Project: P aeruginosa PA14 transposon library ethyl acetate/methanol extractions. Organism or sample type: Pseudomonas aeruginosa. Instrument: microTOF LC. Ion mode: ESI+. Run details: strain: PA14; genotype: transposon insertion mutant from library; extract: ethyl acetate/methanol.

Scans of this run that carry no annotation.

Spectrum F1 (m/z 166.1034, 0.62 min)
	77.0425 [9]
	91.0560 [10]
	95.0519 [9]
	103.0570 [100]
	104.0606 [5]
	105.0485 [11]
	120.0844 [61]
	121.0856 [5]

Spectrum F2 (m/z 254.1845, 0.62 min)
	70.0686 [4]
	72.0919 [4]
	98.0614 [7]
	122.9382 [5]
	124.9250 [5]
	126.0890 [5]
	142.0913 [4]
	167.1206 [34]
	168.1261 [5]
	188.1933 [5]
	193.0954 [8]
	195.1149 [100]
	196.1231 [5]

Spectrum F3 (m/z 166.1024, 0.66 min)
	77.0385 [6]
	91.0577 [9]
	95.0526 [13]
	102.0485 [5]
	103.0577 [100]
	104.0613 [5]
	105.0510 [6]
	118.0686 [7]
	120.0839 [80]
	121.0859 [10]

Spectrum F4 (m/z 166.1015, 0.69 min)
	77.0395 [8]
	79.0572 [14]
	91.0574 [14]
	92.0515 [11]
	93.0756 [13]
	95.0537 [10]
	102.9739 [10]
	103.0563 [100]
	104.0634 [8]
	105.0461 [15]
	108.0742 [5]
	109.0704 [6]
	119.0754 [5]
	120.0837 [81]
	121.0870 [15]
	131.0547 [7]

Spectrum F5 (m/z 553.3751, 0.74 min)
	70.0666 [9]
	72.0870 [6]
	99.0663 [7]
	126.1256 [9]
	147.0783 [12]
	156.0741 [6]
	165.1449 [6]
	167.0755 [9]
	170.0963 [7]
	177.0663 [8]
	183.1496 [13]
	189.0901 [6]
	211.1525 [35]
	212.1501 [7]
	220.1105 [9]
	230.1619 [6]
	244.1319 [100]
	245.1056 [15]
	264.1431 [7]
	265.2112 [8]
	267.1351 [8]
	310.2089 [13]
	326.2148 [11]
	358.1394 [8]
	359.2138 [6]
	390.1144 [6]
	413.2222 [6]
	447.1804 [6]

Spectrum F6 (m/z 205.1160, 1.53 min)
	89.0431 [6]
	114.9728 [7]
	115.0616 [5]
	117.0697 [9]
	118.0662 [32]
	119.0684 [5]
	126.0465 [5]
	130.0593 [9]
	131.0691 [5]
	132.0845 [9]
	140.0477 [7]
	141.0603 [8]
	142.0657 [21]
	143.0779 [27]
	144.0831 [28]
	146.0636 [100]
	147.0580 [8]
	159.0974 [22]
	160.0887 [9]
	188.0803 [7]

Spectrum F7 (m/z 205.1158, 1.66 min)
	71.0735 [4]
	90.0511 [4]
	91.0573 [25]
	115.0549 [24]
	116.0640 [5]
	117.0639 [26]
	118.0681 [25]
	119.0747 [15]
	130.0718 [17]
	132.0822 [11]
	133.0845 [6]
	140.0563 [7]
	142.0698 [29]
	143.0774 [47]
	144.0844 [57]
	145.0869 [14]
	146.0636 [100]
	147.0646 [13]
	159.0960 [19]
	170.0661 [13]
	171.0664 [6]
	188.0757 [8]

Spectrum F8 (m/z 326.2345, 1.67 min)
	70.0736 [14]
	98.0669 [6]
	110.0707 [9]
	115.0966 [4]
	165.0883 [7]
	166.0725 [6]
	186.1286 [6]
	195.1134 [5]
	204.1369 [7]
	212.1557 [7]
	213.1293 [100]
	214.1304 [18]
	235.1310 [6]
	239.1260 [6]
	250.1016 [5]

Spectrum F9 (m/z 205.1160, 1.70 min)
	91.0585 [14]
	115.0581 [24]
	116.0638 [6]
	117.0639 [19]
	118.0677 [65]
	119.0710 [8]
	130.0673 [18]
	131.0712 [6]
	132.0838 [25]
	140.0481 [5]
	141.0591 [10]
	142.0675 [51]
	143.0752 [79]
	144.0846 [27]
	145.0843 [5]
	146.0632 [100]
	147.0635 [7]
	159.0956 [13]
	170.0617 [33]
	171.0643 [8]
	188.0742 [17]
	189.0786 [4]

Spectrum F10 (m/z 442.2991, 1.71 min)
	70.0695 [5]
	74.0263 [4]
	133.0612 [13]
	136.0787 [5]
	137.0844 [4]
	146.0630 [8]
	147.0809 [14]
	183.1535 [5]
	184.1070 [5]
	185.1706 [13]
	186.1579 [4]
	188.0715 [17]
	198.0439 [5]
	198.1246 [4]
	203.0991 [5]
	205.0980 [6]
	213.0915 [13]
	221.9774 [6]
	227.1065 [8]
	230.1180 [100]
	231.1103 [6]
	244.1305 [32]
	286.1631 [4]
	344.2593 [5]
	355.1780 [5]

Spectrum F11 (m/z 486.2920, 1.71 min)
	84.0803 [6]
	86.0981 [15]
	119.0548 [7]
	129.0993 [5]
	131.1279 [13]
	136.0936 [4]
	152.1100 [5]
	156.0741 [6]
	166.0964 [4]
	184.1503 [5]
	205.0805 [7]
	208.1005 [13]
	225.1260 [15]
	242.1564 [11]
	245.1149 [100]
	246.1168 [12]
	251.1633 [6]
	263.1494 [8]
	269.0973 [7]
	281.0963 [8]
	285.1289 [5]
	301.0822 [5]
	341.2279 [5]
	346.1898 [8]
	346.6525 [6]
	355.1706 [8]
	414.2075 [5]
	483.1936 [5]

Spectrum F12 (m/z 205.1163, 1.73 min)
	91.0572 [12]
	103.0581 [5]
	105.0717 [5]
	115.0588 [21]
	116.0644 [4]
	117.0627 [32]
	118.0684 [93]
	119.0717 [13]
	130.0682 [14]
	131.0730 [6]
	132.0820 [14]
	133.0838 [6]
	142.0681 [24]
	143.0754 [57]
	144.0832 [51]
	145.0873 [6]
	146.0627 [100]
	147.0660 [13]
	159.0953 [19]
	160.0887 [4]
	170.0625 [33]
	171.0652 [5]
	188.0729 [19]

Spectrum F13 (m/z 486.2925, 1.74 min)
	86.1000 [7]
	96.0445 [5]
	131.1235 [11]
	148.0627 [4]
	169.0657 [5]
	190.1143 [4]
	208.1002 [11]
	214.1555 [6]
	225.1310 [9]
	242.1496 [16]
	244.1584 [5]
	245.1176 [100]
	246.1213 [17]
	291.1773 [4]
	355.1899 [4]
	380.1570 [4]
	426.4258 [5]

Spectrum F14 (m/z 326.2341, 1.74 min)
	70.0719 [22]
	86.1029 [9]
	98.0602 [17]
	116.0761 [12]
	126.0540 [8]
	152.0785 [10]
	185.1723 [5]
	188.0720 [6]
	197.1299 [7]
	199.1037 [6]
	213.1255 [100]
	214.1271 [9]
	214.9678 [12]
	229.1765 [8]
	231.0329 [5]

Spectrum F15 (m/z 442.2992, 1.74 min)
	70.0705 [11]
	86.1011 [8]
	116.0729 [5]
	130.0524 [4]
	136.0712 [5]
	147.0816 [7]
	183.1561 [7]
	185.1662 [5]
	213.0970 [24]
	215.1341 [5]
	230.1163 [100]
	231.1194 [10]
	244.1323 [21]
	269.1600 [7]

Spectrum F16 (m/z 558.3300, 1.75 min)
	84.0452 [10]
	86.0969 [16]
	113.0334 [11]
	146.0607 [9]
	156.1059 [9]
	159.0906 [18]
	173.1273 [11]
	188.0725 [98]
	189.0750 [17]
	194.1165 [9]
	198.1209 [15]
	199.1487 [9]
	201.1506 [13]
	205.0969 [18]
	213.0995 [14]
	226.1209 [90]
	227.0680 [26]
	243.1137 [25]
	261.1157 [36]
	288.1181 [11]
	330.1899 [10]
	334.1864 [10]
	341.1446 [28]
	357.1387 [14]
	358.1800 [100]
	359.1884 [25]
	428.8644 [18]
	551.1423 [11]

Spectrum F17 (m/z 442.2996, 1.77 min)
	70.0691 [13]
	86.0973 [19]
	116.0353 [5]
	173.1347 [11]
	185.1688 [9]
	197.1389 [5]
	213.0943 [27]
	227.1096 [6]
	230.1190 [100]
	231.1171 [5]
	244.1360 [14]
	329.1883 [5]

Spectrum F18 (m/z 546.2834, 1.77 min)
	111.0772 [11]
	119.0830 [16]
	130.0576 [8]
	148.0603 [13]
	150.0578 [9]
	157.1004 [28]
	185.0946 [26]
	187.1148 [41]
	195.0837 [13]
	199.1085 [10]
	203.1052 [30]
	212.0812 [10]
	215.1370 [38]
	217.0873 [13]
	225.1041 [8]
	230.1135 [30]
	235.0940 [89]
	236.0936 [8]
	245.0765 [10]
	263.1400 [10]
	284.1190 [8]
	298.1813 [14]
	314.1513 [14]
	315.1807 [9]
	332.1497 [100]
	333.1560 [19]
	369.2021 [12]
	443.1606 [9]

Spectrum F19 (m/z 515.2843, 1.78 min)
	70.0668 [8]
	96.0824 [5]
	127.0940 [7]
	138.0642 [5]
	141.1066 [7]
	155.0866 [21]
	186.1265 [32]
	187.0775 [5]
	215.1445 [7]
	241.0913 [7]
	284.1361 [9]
	302.1401 [100]
	303.1450 [13]

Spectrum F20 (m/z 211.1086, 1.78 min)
	84.0748 [10]
	86.1032 [6]
	138.1317 [15]
	167.0678 [11]
	168.0715 [100]
	169.0706 [6]
	170.0786 [8]
	181.0844 [6]
	183.0911 [32]
	184.0990 [7]
	192.0800 [9]
	193.0796 [6]
	196.0661 [78]
	197.0726 [17]

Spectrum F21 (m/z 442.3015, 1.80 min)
	70.0684 [7]
	86.0998 [6]
	133.0649 [7]
	185.1696 [12]
	213.0905 [24]
	227.1098 [6]
	230.1183 [100]
	231.1215 [9]
	244.1389 [10]

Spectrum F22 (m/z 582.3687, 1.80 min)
	84.0865 [5]
	125.1187 [5]
	129.1043 [100]
	130.1044 [7]
	148.0966 [5]
	165.1046 [4]
	167.0843 [9]
	212.1092 [6]
	215.1427 [73]
	222.1262 [7]
	223.0776 [7]
	225.1233 [12]
	240.1360 [26]
	241.1409 [7]
	261.1277 [7]
	294.1227 [5]
	322.1789 [5]
	325.2295 [8]
	343.2405 [17]
	344.2333 [6]
	350.1834 [7]
	351.1708 [11]
	366.8056 [6]
	368.2012 [7]
	465.2449 [14]
	466.2625 [8]
	564.3124 [7]
	565.3077 [5]

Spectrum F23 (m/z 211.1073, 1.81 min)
	119.0413 [5]
	166.0642 [10]
	168.0722 [100]
	169.0720 [8]
	180.0652 [5]
	182.0852 [7]
	183.0953 [56]
	184.0972 [6]
	185.1644 [5]
	196.0671 [28]

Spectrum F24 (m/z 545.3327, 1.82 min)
	70.0615 [9]
	102.0580 [9]
	119.0846 [22]
	140.0751 [13]
	144.0675 [14]
	157.1036 [14]
	181.0931 [17]
	185.0926 [14]
	187.1104 [26]
	195.0806 [14]
	203.1083 [37]
	215.1447 [65]
	216.1523 [14]
	224.1011 [9]
	226.1155 [13]
	230.1171 [100]
	231.1084 [22]
	235.0918 [14]
	284.0869 [9]
	308.1141 [9]
	313.1697 [11]
	316.1869 [36]
	317.2156 [9]
	331.1633 [13]
	332.1468 [30]
	371.2259 [9]
	375.0553 [9]
	391.1993 [9]

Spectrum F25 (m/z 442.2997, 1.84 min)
	70.0674 [19]
	86.0988 [9]
	147.0805 [22]
	169.1361 [9]
	173.1322 [15]
	185.1688 [11]
	213.0931 [22]
	227.1067 [7]
	230.1178 [88]
	231.1208 [7]
	244.1325 [100]
	245.1393 [5]

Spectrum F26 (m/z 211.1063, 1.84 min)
	167.0627 [7]
	168.0715 [100]
	169.0744 [27]
	181.0831 [7]
	183.0953 [32]
	184.0958 [7]
	196.0679 [68]
	197.0698 [9]

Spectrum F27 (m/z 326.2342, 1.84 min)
	70.0695 [15]
	72.0818 [7]
	86.0973 [7]
	103.1233 [7]
	110.0742 [7]
	113.9914 [5]
	116.0736 [5]
	132.0863 [6]
	147.0744 [5]
	160.0978 [7]
	166.0560 [5]
	167.1585 [7]
	171.1126 [6]
	186.1197 [6]
	187.1124 [7]
	196.1028 [7]
	209.0843 [6]
	210.0809 [7]
	211.0799 [7]
	213.1269 [100]
	214.1321 [21]
	215.1276 [7]
	227.1170 [8]
	229.1581 [8]
	244.1295 [6]
	249.0139 [6]
	266.1680 [6]
	282.1242 [5]

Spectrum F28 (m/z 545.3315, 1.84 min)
	116.0697 [10]
	119.0876 [19]
	150.0656 [11]
	169.1388 [8]
	171.1161 [9]
	178.0553 [11]
	186.0916 [7]
	195.0871 [8]
	199.1132 [30]
	202.1233 [9]
	203.1080 [39]
	207.0798 [7]
	212.1091 [14]
	213.1014 [7]
	215.1400 [100]
	216.1383 [8]
	217.0807 [10]
	230.1186 [63]
	231.1155 [8]
	245.0764 [26]
	252.1042 [10]
	298.1815 [14]
	299.0847 [9]
	313.1562 [7]
	316.2013 [13]
	317.1962 [13]
	331.1700 [26]
	332.1628 [6]

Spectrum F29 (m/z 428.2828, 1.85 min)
	70.0685 [12]
	130.0521 [7]
	147.0813 [62]
	157.1306 [7]
	185.1321 [10]
	203.1089 [4]
	211.1540 [5]
	227.1087 [12]
	234.1057 [4]
	244.1332 [100]
	245.1383 [8]
	251.1660 [5]
	283.1637 [4]
	316.6763 [4]

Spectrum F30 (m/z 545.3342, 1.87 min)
	119.0850 [21]
	153.1116 [5]
	169.1362 [6]
	171.1133 [6]
	181.0948 [4]
	185.0958 [5]
	186.0910 [4]
	195.0860 [7]
	199.1109 [11]
	202.1210 [10]
	212.1039 [4]
	213.0895 [9]
	215.1433 [100]
	216.1429 [12]
	230.1156 [75]
	231.1160 [12]
	244.1358 [6]
	252.1005 [7]
	269.1254 [5]
	285.1661 [7]
	287.1404 [6]
	298.1807 [8]
	316.1896 [22]
	331.1638 [26]

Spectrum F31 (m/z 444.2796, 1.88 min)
	70.0685 [19]
	86.1005 [7]
	117.0742 [8]
	128.1092 [8]
	130.0523 [9]
	147.0794 [28]
	148.0885 [6]
	154.0740 [6]
	164.1064 [6]
	169.1405 [40]
	170.1361 [8]
	173.1325 [34]
	185.1649 [22]
	197.1277 [26]
	198.1300 [8]
	199.1040 [6]
	201.1318 [12]
	213.0914 [24]
	227.1074 [81]
	228.1109 [7]
	230.1205 [68]
	231.1038 [8]
	244.1350 [100]
	245.1327 [16]
	246.1449 [5]
	248.0788 [6]
	279.0911 [7]
	326.1728 [17]

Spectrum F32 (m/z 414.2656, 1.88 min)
	70.0667 [6]
	101.1134 [5]
	116.0722 [6]
	130.0526 [7]
	143.1214 [20]
	144.1207 [6]
	147.0795 [57]
	148.0807 [8]
	155.1281 [9]
	157.1352 [7]
	169.0921 [5]
	171.0694 [5]
	171.1511 [13]
	186.0932 [5]
	196.1023 [6]
	199.1215 [5]
	201.1239 [5]
	213.1282 [54]
	214.1338 [12]
	215.1397 [9]
	221.1428 [5]
	227.1054 [15]
	229.1575 [7]
	244.1332 [100]
	245.1358 [11]
	306.1473 [6]
	309.1100 [6]
	344.1888 [6]

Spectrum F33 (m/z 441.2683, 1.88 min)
	70.0706 [18]
	86.0971 [7]
	87.1054 [7]
	98.0288 [7]
	100.0778 [6]
	115.0963 [7]
	116.0753 [19]
	147.0818 [11]
	169.1365 [100]
	171.0789 [6]
	173.1331 [6]
	197.1324 [69]
	198.1337 [13]
	201.1239 [12]
	209.1022 [6]
	213.1021 [13]
	227.1058 [93]
	228.1154 [6]
	230.1232 [34]
	231.1143 [20]
	244.1334 [35]
	245.1737 [7]
	255.1462 [9]
	298.1785 [11]
	326.1728 [12]
	327.1780 [9]
	369.1574 [6]
	437.1685 [6]

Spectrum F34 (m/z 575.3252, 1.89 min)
	120.0886 [9]
	183.1499 [9]
	198.1277 [14]
	200.1397 [10]
	213.0995 [16]
	217.1326 [45]
	218.1417 [14]
	226.1186 [36]
	230.1212 [13]
	231.1205 [13]
	233.1226 [10]
	234.1120 [10]
	239.1450 [13]
	244.1351 [30]
	245.1291 [39]
	262.1375 [13]
	305.1555 [9]
	318.1519 [10]
	324.1490 [9]
	331.1655 [47]
	361.1499 [13]
	386.1716 [10]
	428.2151 [100]
	429.2142 [13]
	430.2198 [10]
	454.2449 [11]
	470.2351 [11]
	484.2457 [13]

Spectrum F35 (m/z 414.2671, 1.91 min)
	70.0693 [8]
	86.0985 [5]
	130.0542 [15]
	143.1257 [12]
	147.0796 [53]
	171.1557 [4]
	213.1261 [33]
	214.1281 [4]
	227.1022 [16]
	244.1334 [100]
	245.1332 [9]

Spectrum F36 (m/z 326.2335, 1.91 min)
	70.0662 [8]
	71.0733 [7]
	86.1000 [13]
	97.0468 [5]
	110.0984 [7]
	116.0751 [8]
	139.1221 [6]
	145.0636 [8]
	147.1129 [8]
	166.0558 [6]
	173.0439 [8]
	183.1487 [15]
	184.1421 [7]
	185.1728 [6]
	190.0344 [7]
	197.1234 [6]
	206.1267 [8]
	212.1513 [6]
	213.1262 [100]
	214.1238 [18]
	215.1460 [13]
	229.1541 [7]
	236.1873 [6]
	241.1306 [5]
	260.0880 [6]
	276.1600 [7]
	322.1784 [7]
	323.1860 [6]

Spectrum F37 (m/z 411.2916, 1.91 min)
	70.0742 [11]
	116.0739 [22]
	130.0552 [21]
	143.0515 [5]
	143.1234 [9]
	144.0749 [5]
	147.0782 [44]
	155.1124 [5]
	171.1559 [9]
	175.1325 [4]
	180.0820 [6]
	193.1325 [5]
	197.1394 [5]
	199.1446 [6]
	212.0874 [6]
	213.1271 [100]
	214.1324 [13]
	227.1065 [27]
	243.9334 [4]
	244.1320 [80]
	245.1303 [13]
	250.1011 [4]
	256.1248 [4]
	274.1248 [4]
	279.2511 [5]
	297.1143 [5]
	306.0918 [4]
	400.7115 [6]

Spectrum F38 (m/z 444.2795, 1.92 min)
	84.0513 [10]
	112.0802 [8]
	116.0793 [13]
	119.0829 [9]
	133.0696 [12]
	147.0775 [22]
	149.0832 [9]
	155.0806 [8]
	169.1420 [11]
	173.1305 [34]
	185.1710 [23]
	186.0934 [15]
	197.1300 [14]
	199.1852 [7]
	210.0991 [7]
	213.1250 [15]
	214.0946 [8]
	227.1036 [27]
	230.1166 [34]
	231.1029 [29]
	241.1009 [9]
	242.1611 [8]
	244.1306 [100]
	245.1325 [11]
	262.1443 [7]
	297.0374 [7]
	345.1240 [8]
	415.1820 [10]

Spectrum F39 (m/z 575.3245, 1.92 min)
	84.0455 [12]
	120.0845 [27]
	121.0841 [12]
	129.1069 [13]
	169.1005 [13]
	170.1216 [12]
	198.1297 [23]
	215.1367 [17]
	216.1097 [15]
	217.1373 [99]
	218.1394 [39]
	226.1225 [42]
	227.0734 [16]
	230.1181 [37]
	233.1408 [11]
	234.1058 [11]
	240.1023 [12]
	244.1291 [45]
	245.1309 [38]
	247.1423 [11]
	276.1349 [12]
	310.0749 [12]
	331.1635 [84]
	342.1661 [11]
	428.2138 [100]
	429.2195 [37]
	430.2263 [18]
	451.2614 [12]

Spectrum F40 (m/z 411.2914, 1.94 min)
	116.0738 [11]
	147.0819 [5]
	171.1531 [11]
	213.1276 [100]
	214.1300 [8]

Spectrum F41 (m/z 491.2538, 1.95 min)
	120.0954 [6]
	154.0514 [10]
	164.0358 [5]
	171.0826 [18]
	176.0418 [4]
	181.0962 [7]
	182.0469 [44]
	182.1235 [6]
	183.1510 [14]
	199.0728 [6]
	215.1413 [5]
	217.1369 [19]
	218.1352 [4]
	221.0639 [7]
	225.1611 [4]
	229.1586 [100]
	230.1620 [20]
	244.1364 [17]
	246.0444 [7]
	247.0559 [4]
	247.1390 [4]
	263.0743 [23]
	341.1805 [15]
	342.1895 [5]
	392.1880 [5]
	409.2202 [5]
	427.2291 [7]

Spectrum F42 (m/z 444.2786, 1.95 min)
	70.0694 [11]
	86.0971 [4]
	87.0579 [5]
	130.0560 [9]
	131.0551 [4]
	147.0802 [52]
	156.0664 [4]
	166.0803 [4]
	169.1336 [8]
	172.1395 [5]
	173.1339 [21]
	174.1369 [12]
	185.1086 [6]
	186.0846 [5]
	201.1268 [11]
	211.1351 [6]
	213.1091 [7]
	217.1257 [5]
	227.1057 [15]
	230.1212 [9]
	231.1094 [15]
	244.1333 [100]
	245.1328 [9]
	251.1505 [5]
	263.1086 [7]
	270.1131 [6]
	319.1762 [4]
	424.1526 [7]

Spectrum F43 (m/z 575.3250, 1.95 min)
	70.0667 [12]
	98.0604 [23]
	110.0716 [13]
	120.0849 [21]
	121.0839 [12]
	126.0614 [10]
	173.1277 [14]
	186.0585 [11]
	195.1218 [19]
	197.1393 [11]
	198.1340 [21]
	199.0986 [11]
	202.1255 [12]
	212.1459 [11]
	213.1323 [16]
	217.1344 [60]
	226.1196 [34]
	234.1181 [14]
	244.1297 [41]
	245.1314 [47]
	313.1578 [16]
	314.1527 [13]
	323.1744 [19]
	331.1700 [71]
	428.2207 [100]
	429.2153 [21]
	504.5838 [16]
	530.2750 [13]

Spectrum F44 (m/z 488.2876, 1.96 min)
	84.0454 [9]
	120.0840 [5]
	125.0757 [5]
	129.0776 [5]
	147.0779 [8]
	164.0358 [5]
	171.0801 [15]
	182.0495 [28]
	199.0663 [6]
	215.0712 [5]
	215.1396 [6]
	217.1375 [15]
	221.0693 [11]
	229.1578 [100]
	230.1576 [5]
	235.0816 [7]
	241.0789 [5]
	244.1334 [34]
	245.1298 [18]
	246.0476 [5]
	247.1414 [6]
	253.0938 [5]
	263.0711 [6]
	341.1869 [24]
	342.1863 [6]
	381.2150 [5]
	392.1792 [6]
	427.2169 [6]

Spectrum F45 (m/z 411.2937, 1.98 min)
	70.0682 [6]
	116.0741 [12]
	171.1541 [11]
	199.1455 [5]
	213.1275 [100]
	214.1308 [6]

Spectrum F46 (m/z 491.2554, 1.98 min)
	70.0692 [7]
	98.0664 [8]
	120.0826 [11]
	147.0759 [5]
	153.0753 [6]
	164.0388 [9]
	167.1165 [5]
	171.0744 [7]
	176.0396 [11]
	182.0476 [43]
	197.1330 [6]
	199.0715 [4]
	215.1414 [15]
	217.1383 [12]
	221.0722 [7]
	229.1590 [100]
	230.1645 [7]
	243.1357 [14]
	244.1324 [20]
	245.1304 [6]
	247.1310 [8]
	263.0695 [10]
	264.0837 [6]
	298.1251 [5]
	329.9582 [5]
	341.1790 [12]
	342.1829 [6]
	437.2609 [5]

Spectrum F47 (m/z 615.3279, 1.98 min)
	181.1025 [9]
	209.0962 [11]
	222.1252 [4]
	240.1378 [13]
	247.1140 [100]
	248.1141 [11]
	323.1739 [5]
	351.1677 [7]
	369.1797 [9]
	370.1800 [4]

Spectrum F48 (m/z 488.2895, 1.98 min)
	70.0665 [11]
	72.0815 [19]
	101.0235 [10]
	120.0842 [30]
	121.0942 [10]
	132.1077 [10]
	147.0804 [13]
	148.0649 [18]
	152.1099 [10]
	171.0838 [10]
	182.0452 [33]
	198.1245 [10]
	203.0626 [10]
	213.1207 [10]
	215.1453 [17]
	217.1331 [52]
	221.0570 [11]
	229.1580 [100]
	230.1574 [10]
	244.1324 [60]
	245.1306 [31]
	247.1248 [9]
	269.1213 [10]
	307.1066 [13]
	315.0663 [12]
	341.1769 [54]
	342.1871 [11]
	356.1515 [11]

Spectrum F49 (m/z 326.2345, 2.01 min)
	70.0688 [14]
	86.0983 [20]
	87.0994 [5]
	110.0715 [4]
	116.0744 [19]
	120.0794 [5]
	126.0541 [5]
	139.0768 [4]
	141.1063 [4]
	181.1180 [4]
	183.1531 [13]
	184.0121 [4]
	185.1664 [20]
	203.1048 [5]
	206.1355 [4]
	212.1456 [4]
	213.1272 [100]
	214.1221 [8]
	229.1575 [19]
	250.1007 [5]
	272.1460 [5]

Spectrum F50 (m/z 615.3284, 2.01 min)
	84.0765 [5]
	120.0841 [5]
	129.1028 [9]
	150.0630 [11]
	151.0585 [9]
	209.0970 [12]
	213.0940 [6]
	214.0905 [8]
	222.1254 [9]
	229.1559 [6]
	240.1239 [6]
	247.1162 [100]
	248.1182 [9]
	249.1180 [9]
	258.1097 [13]
	306.2029 [5]
	333.1662 [5]
	339.2084 [11]
	341.1744 [5]
	351.1633 [9]
	368.1572 [10]
	369.1765 [27]
	386.1699 [11]
	466.2197 [8]
	467.2286 [5]
	522.2757 [5]
	596.2964 [6]
	599.4448 [5]

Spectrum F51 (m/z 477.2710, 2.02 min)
	69.0354 [5]
	70.0666 [4]
	74.0648 [6]
	120.0833 [8]
	150.0591 [21]
	151.0654 [32]
	152.0677 [11]
	157.1001 [13]
	167.0862 [6]
	168.0671 [23]
	169.1417 [4]
	171.1121 [5]
	185.0943 [14]
	188.0438 [4]
	197.1301 [6]
	208.1078 [4]
	214.0572 [23]
	229.1587 [100]
	230.1663 [7]
	249.0970 [17]
	263.0609 [6]
	300.1982 [4]
	338.1791 [4]
	376.2031 [6]
	387.2118 [4]
	460.8985 [4]
